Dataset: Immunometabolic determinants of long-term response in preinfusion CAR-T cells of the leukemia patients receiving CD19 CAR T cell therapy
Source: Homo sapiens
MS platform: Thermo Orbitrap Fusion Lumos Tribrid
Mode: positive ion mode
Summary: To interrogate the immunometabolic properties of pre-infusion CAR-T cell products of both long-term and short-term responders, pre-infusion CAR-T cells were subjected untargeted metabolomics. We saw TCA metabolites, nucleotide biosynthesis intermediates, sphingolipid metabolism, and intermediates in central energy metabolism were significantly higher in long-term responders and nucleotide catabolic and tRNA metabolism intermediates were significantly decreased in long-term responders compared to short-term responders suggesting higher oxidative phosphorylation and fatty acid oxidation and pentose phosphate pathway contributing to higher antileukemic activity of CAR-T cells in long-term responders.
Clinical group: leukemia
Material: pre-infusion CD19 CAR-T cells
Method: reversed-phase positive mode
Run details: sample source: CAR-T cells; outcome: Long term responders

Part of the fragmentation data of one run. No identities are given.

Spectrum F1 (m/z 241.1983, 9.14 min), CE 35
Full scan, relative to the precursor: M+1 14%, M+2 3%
(55.0541,0.03)
(59.0310,0.02)
(61.0103,0.02)
(75.0259,0.64)
(77.0416,0.03)
(93.0365,0.65)
(115.0572,0.30)
(116.0525,0.21)
(119.0522,0.07)
(129.0729,0.04)
(133.0678,0.03)
(213.1670,0.24)
(231.1778,0.02)
(241.1985,1.00)

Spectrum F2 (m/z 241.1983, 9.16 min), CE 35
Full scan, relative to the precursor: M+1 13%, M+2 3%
(55.0543,0.06)
(75.0261,0.94)
(76.0256,0.37)
(76.0294,0.16)
(93.0367,1.00)
(94.0362,0.38)
(94.0400,0.18)
(115.0574,0.38)
(116.0526,0.10)
(116.0570,0.17)
(116.0609,0.15)
(119.0525,0.11)
(213.1675,0.07)
(214.1702,0.41)

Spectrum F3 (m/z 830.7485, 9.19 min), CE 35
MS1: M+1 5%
(91.1132,0.05)
(127.0066,0.05)
(184.0737,0.28)
(189.0904,1.00)
(642.6671,0.02)
(647.5024,0.03)
(771.4949,0.03)
(830.7499,0.27)

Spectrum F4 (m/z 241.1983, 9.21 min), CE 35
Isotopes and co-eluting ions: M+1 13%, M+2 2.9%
(55.0542,0.02)
(59.0311,0.02)
(75.0260,0.40)
(77.0417,0.02)
(93.0366,0.46)
(95.0855,0.02)
(115.0574,0.30)
(116.0526,0.13)
(119.0523,0.05)
(129.0731,0.04)
(133.0680,0.03)
(213.1672,0.19)
(231.1779,0.02)
(241.1988,1.00)

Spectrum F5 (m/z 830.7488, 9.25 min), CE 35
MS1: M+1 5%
(91.1131,0.06)
(127.0065,0.06)
(184.0736,0.28)
(189.0903,1.00)
(642.6669,0.03)
(647.4995,0.02)
(771.4934,0.03)
(830.7495,0.26)

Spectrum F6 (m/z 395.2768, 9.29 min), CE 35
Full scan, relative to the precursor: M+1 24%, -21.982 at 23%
(308.2891,0.01)
(355.0707,0.01)
(395.2771,1.00)

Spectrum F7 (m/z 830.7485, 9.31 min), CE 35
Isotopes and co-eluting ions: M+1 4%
(91.1132,0.06)
(127.0065,0.07)
(184.0737,0.28)
(189.0904,1.00)
(830.7493,0.23)

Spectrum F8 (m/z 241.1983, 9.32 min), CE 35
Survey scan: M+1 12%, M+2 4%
(55.0542,0.02)
(59.0312,0.02)
(69.0699,0.02)
(75.0261,0.42)
(77.0417,0.02)
(93.0366,0.63)
(95.0855,0.02)
(115.0574,0.42)
(116.0527,0.15)
(119.0524,0.03)
(129.0730,0.02)
(133.0680,0.04)
(213.1671,0.08)
(241.1985,1.00)

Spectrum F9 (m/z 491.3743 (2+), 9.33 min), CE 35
(108.0857,0.29)
(115.0753,0.40)
(117.0910,0.75)
(137.1067,0.29)
(157.1224,0.32)
(175.1331,1.00)
(178.2858,0.28)
(204.1540,0.26)
(233.1752,0.91)
(262.1964,0.31)
(291.2175,0.38)
(349.2596,0.25)
(367.2699,0.25)
(407.3016,0.26)

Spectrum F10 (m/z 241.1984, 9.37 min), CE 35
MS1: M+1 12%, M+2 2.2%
(55.0541,0.02)
(59.0310,0.02)
(61.0103,0.02)
(75.0259,0.48)
(77.0416,0.02)
(93.0365,0.68)
(95.0854,0.02)
(115.0572,0.40)
(116.0525,0.17)
(119.0523,0.03)
(129.0730,0.02)
(133.0679,0.05)
(213.1671,0.08)
(241.1986,1.00)

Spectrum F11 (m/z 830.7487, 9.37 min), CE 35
(91.1132,0.07)
(124.9998,0.02)
(127.0066,0.08)
(184.0737,0.29)
(189.0903,1.00)
(647.5002,0.02)
(771.4926,0.02)
(830.7495,0.22)

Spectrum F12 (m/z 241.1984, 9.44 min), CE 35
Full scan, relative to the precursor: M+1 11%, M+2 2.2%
(55.0542,0.02)
(75.0260,0.72)
(81.0699,0.02)
(93.0365,1.00)
(95.0854,0.02)
(115.0573,0.18)
(116.0526,0.09)
(119.0523,0.04)
(129.0731,0.02)
(213.1671,0.12)
(241.1987,0.73)
